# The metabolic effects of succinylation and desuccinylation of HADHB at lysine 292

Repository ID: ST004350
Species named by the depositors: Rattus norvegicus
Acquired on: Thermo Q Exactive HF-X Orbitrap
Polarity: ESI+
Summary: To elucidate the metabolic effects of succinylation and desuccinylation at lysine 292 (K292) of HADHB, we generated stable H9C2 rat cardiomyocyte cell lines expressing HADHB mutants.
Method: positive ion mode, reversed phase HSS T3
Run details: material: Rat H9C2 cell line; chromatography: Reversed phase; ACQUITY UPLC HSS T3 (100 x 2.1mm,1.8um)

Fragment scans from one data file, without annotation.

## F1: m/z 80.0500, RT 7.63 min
53.0394 1.1
80.0497 100.0

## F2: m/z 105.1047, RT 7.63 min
58.0659 7.5
60.0815 100.0
61.0847 5.9

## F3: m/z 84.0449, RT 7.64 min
55.0549 5.2
56.0500 16.0
67.0549 0.8
84.0445 100.0

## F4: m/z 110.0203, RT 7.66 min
67.0549 6.7
77.9994 85.2
87.0046 100.0
88.0045 4.8
110.0201 12.1

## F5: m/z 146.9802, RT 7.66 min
60.0815 6.1
87.0447 100.0
88.0480 6.6
123.9645 10.7

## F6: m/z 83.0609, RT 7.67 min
50.5764 13.1
56.0500 26.8
57.0284 13.2
69.2105 14.3
73.6002 12.3
77.3681 12.7
83.0606 100.0

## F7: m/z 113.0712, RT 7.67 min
69.0451 29.0
86.0715 100.0
89.8856 14.3
113.0714 38.4

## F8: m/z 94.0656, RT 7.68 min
67.0548 1.2
94.0658 100.0

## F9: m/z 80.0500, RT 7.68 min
53.0393 0.9
80.0497 100.0

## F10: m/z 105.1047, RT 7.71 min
58.0658 8.0
60.0815 100.0
61.0848 6.6

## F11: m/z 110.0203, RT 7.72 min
67.0549 5.5
77.9995 89.5
87.0046 100.0
110.0200 11.2

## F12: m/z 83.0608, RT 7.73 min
55.0548 27.0
56.0500 21.1
80.0582 3.2
83.0607 100.0
